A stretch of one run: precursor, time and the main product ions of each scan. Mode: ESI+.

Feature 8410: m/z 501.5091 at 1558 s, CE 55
Intense (30-100%): 64.0396, 144.4563, 177.0028, 180.7460, 221.6384

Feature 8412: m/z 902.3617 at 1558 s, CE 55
Intense (30-100%): 93.1180, 184.9298, 307.1230, 348.1299, 409.7940, 474.3790, 481.9239

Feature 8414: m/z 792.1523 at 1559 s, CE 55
Intense (30-100%): 66.1014, 171.5953, 444.4289, 481.5656, 498.2929

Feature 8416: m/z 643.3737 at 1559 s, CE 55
Intense (30-100%): 97.0947, 145.1217, 153.8130, 452.8814, 488.3574, 528.9543

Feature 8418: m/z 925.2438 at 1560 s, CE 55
Intense (30-100%): 113.8492, 240.8295, 444.3554, 794.9885, 849.9075

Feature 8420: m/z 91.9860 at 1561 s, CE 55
Intense (30-100%): 64.7503, 64.7549, 74.0738

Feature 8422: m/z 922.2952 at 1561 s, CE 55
Intense (30-100%): 70.9619, 80.8228, 86.1857, 95.8332, 96.5346, 135.7677, 745.0876

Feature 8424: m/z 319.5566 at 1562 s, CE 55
Intense (30-100%): 53.6827, 62.2867, 64.3611, 73.2874, 94.8344, 115.8107, 116.2031, 164.5392

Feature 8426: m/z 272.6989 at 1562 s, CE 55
Intense (30-100%): 51.3796, 66.4167, 66.5180, 67.4198, 67.4618, 78.2714, 90.8208, 100.4011, 246.6535

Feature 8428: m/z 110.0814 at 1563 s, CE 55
Intense (30-100%): 56.4571, 57.2656, 65.7826, 69.2851

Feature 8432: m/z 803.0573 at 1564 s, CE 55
Intense (30-100%): 68.0389, 148.8537, 168.9976, 216.0854, 400.3756, 432.4437, 534.6256, 622.3748, 744.7913

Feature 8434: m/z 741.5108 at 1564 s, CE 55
Intense (30-100%): 82.9746, 99.0628, 135.8496, 238.1239, 332.6538, 377.7440, 507.1925, 637.9177

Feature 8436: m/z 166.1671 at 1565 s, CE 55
Intense (30-100%): 55.0982, 89.4780, 93.9205, 109.8238, 151.7589

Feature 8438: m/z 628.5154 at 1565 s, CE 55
Intense (30-100%): 79.0562, 94.1040, 107.8532, 194.8838, 390.4190

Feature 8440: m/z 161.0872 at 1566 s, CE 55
Intense (30-100%): 52.8841, 63.8698, 64.5835, 80.1545, 92.1595, 105.3994, 112.5436

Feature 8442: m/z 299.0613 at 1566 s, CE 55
Intense (30-100%): 78.7494, 116.5645, 138.5099, 142.3819, 154.2025, 183.8538, 206.4797, 212.5175

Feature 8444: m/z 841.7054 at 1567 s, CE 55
Intense (30-100%): 141.8346, 399.2916, 412.4331, 447.4991, 511.5880, 776.3212

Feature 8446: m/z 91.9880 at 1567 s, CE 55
Intense (30-100%): 54.9277, 55.0314, 61.0322

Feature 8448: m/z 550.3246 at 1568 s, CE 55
Intense (30-100%): 50.3687, 56.9304, 63.6372, 69.6295, 217.7731, 265.6854, 409.9742

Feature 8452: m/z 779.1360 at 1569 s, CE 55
Intense (30-100%): 60.9288, 86.9694, 91.9853, 221.9328, 441.0372

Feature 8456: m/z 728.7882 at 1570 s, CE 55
Intense (30-100%): 185.1446, 226.8726, 244.2972, 279.0353, 305.9697, 486.1276, 521.4476

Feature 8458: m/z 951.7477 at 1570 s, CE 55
Intense (30-100%): 70.9702, 72.4818, 101.6755, 109.2471, 218.6850, 265.6044, 698.2917, 948.2049

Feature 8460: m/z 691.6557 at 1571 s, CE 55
Intense (30-100%): 60.8251, 62.9871, 325.5082

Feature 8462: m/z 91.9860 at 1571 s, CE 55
Intense (30-100%): 52.0017, 58.4604, 68.6658, 88.8189

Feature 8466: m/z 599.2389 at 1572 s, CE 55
Intense (30-100%): 76.7824, 88.4812, 172.9790, 450.5246

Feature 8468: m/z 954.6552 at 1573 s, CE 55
Intense (30-100%): 133.0530, 136.8507, 185.0043, 291.0030

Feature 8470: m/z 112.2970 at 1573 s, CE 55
Intense (30-100%): 78.4320, 81.5681, 93.5676

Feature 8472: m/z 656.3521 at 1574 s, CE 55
Intense (30-100%): 50.6135, 65.8198, 71.8608, 78.6372, 86.2398, 122.7998, 157.1895, 495.8222, 647.0972

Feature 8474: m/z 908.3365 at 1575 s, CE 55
Intense (30-100%): 83.0169, 320.3286, 592.0836, 759.6092

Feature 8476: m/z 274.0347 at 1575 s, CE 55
Intense (30-100%): 60.3920, 70.2705, 77.1683, 132.4030

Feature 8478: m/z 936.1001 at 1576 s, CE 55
Intense (30-100%): 163.9329, 182.1437, 322.2676, 729.9667, 799.2888, 858.3827

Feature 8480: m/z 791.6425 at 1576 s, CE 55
Intense (30-100%): 55.2434, 55.3902, 63.4518, 73.1255, 110.7302, 233.4258, 260.8810, 709.9947

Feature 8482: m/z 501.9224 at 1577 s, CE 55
Intense (30-100%): 54.9834, 55.2733, 74.1387, 94.0803, 158.6636, 353.0913

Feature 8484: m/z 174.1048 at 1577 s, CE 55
Intense (30-100%): 51.1480, 55.7750, 55.9214, 67.2435, 67.2762, 76.5054, 80.1212, 96.0228, 100.8434, 134.7430

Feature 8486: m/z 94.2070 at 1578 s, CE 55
Intense (30-100%): 53.1298, 62.5106, 64.6956, 74.3352, 83.0870, 87.8456

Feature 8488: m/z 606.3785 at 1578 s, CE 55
Intense (30-100%): 51.0714, 165.9595, 396.0484, 461.1320, 466.0920

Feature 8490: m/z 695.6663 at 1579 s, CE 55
Intense (30-100%): 89.9108, 103.9084, 118.1027, 350.0111, 391.3742

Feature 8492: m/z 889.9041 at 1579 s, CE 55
Intense (30-100%): 99.8648, 250.2549, 517.4196, 639.2684

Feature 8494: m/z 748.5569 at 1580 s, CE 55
Intense (30-100%): 202.8738, 352.0894, 372.1652, 403.0625, 433.3591, 490.7942

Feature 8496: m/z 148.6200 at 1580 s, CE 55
Intense (30-100%): 52.9701, 57.0774, 58.0236, 61.8900, 90.1137, 106.0878, 115.0000

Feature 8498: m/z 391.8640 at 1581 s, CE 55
Intense (30-100%): 54.3015, 73.2498, 92.9424, 145.0238, 185.4341

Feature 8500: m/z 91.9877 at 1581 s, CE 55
Intense (30-100%): 54.5554, 56.3467, 75.9853, 79.4734, 82.7427, 84.1818

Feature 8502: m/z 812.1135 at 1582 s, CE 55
Intense (30-100%): 142.0728, 213.8396, 429.8720, 642.3005

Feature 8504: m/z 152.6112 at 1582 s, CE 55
Intense (30-100%): 55.2030, 64.4332, 69.2853, 70.8619, 73.6346, 75.4675, 116.7101, 127.4099

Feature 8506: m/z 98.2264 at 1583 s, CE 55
Intense (30-100%): 64.9792, 68.4166, 80.1348, 96.5815

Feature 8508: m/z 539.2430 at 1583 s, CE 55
Intense (30-100%): 67.5995, 122.3851, 148.4172, 156.9736, 191.1935, 242.7533

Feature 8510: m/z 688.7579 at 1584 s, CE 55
Intense (30-100%): 50.0444, 56.8927, 65.0828, 107.0018, 182.9369, 209.9880, 213.1067, 468.7016

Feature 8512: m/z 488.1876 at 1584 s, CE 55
Intense (30-100%): 68.8996, 74.9886, 120.9024, 242.0978, 267.7494

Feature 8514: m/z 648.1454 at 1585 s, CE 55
Intense (30-100%): 51.0350, 61.9673, 141.1286, 275.2834, 628.1719, 638.2737

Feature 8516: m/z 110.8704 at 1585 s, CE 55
Intense (30-100%): 70.7021, 71.1315

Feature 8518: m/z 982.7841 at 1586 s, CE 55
Intense (30-100%): 69.0932, 93.9292, 127.9364, 168.8917, 300.0468, 363.1941, 420.7323, 737.6783, 871.3303, 955.4568

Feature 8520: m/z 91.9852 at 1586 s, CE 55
Intense (30-100%): 57.0843, 62.5017, 66.3228, 72.5545, 77.2475

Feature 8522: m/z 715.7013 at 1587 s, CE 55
Intense (30-100%): 127.0792, 172.8725, 185.8735, 191.9969, 350.0230, 453.4427, 655.2043

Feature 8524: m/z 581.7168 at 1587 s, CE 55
Intense (30-100%): 60.2567, 94.9304, 113.0343, 212.3210, 213.6235

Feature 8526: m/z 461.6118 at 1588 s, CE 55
Intense (30-100%): 56.3511, 96.3344, 116.0408, 117.9562, 159.9470, 249.4256

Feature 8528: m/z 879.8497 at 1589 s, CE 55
Intense (30-100%): 249.7555, 334.3341, 397.9969, 577.8665

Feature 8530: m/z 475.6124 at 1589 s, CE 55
Intense (30-100%): 92.9001, 140.0469, 315.7789, 472.1148

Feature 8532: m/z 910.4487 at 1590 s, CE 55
Intense (30-100%): 102.9088, 172.9326, 184.0331, 220.9313, 437.5212

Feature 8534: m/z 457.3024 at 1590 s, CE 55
Intense (30-100%): 68.9376, 123.0585, 133.1057, 354.2222, 435.9218

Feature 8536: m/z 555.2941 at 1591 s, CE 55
Intense (30-100%): 59.0557, 71.0880, 91.9869, 403.7456

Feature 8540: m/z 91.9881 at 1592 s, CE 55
Intense (30-100%): 52.8270, 54.4259, 62.2933, 85.5341

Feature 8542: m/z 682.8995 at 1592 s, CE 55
Intense (30-100%): 54.4235, 57.0620, 59.1629, 59.8003, 63.2651, 66.8109, 70.6536, 85.8413, 87.2889, 90.8118, 116.4861, 121.4830, 156.4427, 189.3043, 227.7445, 265.7071

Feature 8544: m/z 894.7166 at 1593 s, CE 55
Intense (30-100%): 67.0667, 191.0849, 311.8390, 498.8301, 510.0938, 518.1771, 540.7419, 669.3544, 729.6117

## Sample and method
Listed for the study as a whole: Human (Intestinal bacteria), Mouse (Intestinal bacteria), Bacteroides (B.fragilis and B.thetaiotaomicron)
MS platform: Thermo Q-Exactive HF
Preparation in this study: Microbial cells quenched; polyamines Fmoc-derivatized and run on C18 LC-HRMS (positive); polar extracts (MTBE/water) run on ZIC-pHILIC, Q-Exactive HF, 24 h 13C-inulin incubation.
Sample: treatment: 13C-labelled inulin tracer; time: 24 h; method: Fmoc-derivatization-LC-HRMS; material: microbial cells; sample source: Human feces
Dataset: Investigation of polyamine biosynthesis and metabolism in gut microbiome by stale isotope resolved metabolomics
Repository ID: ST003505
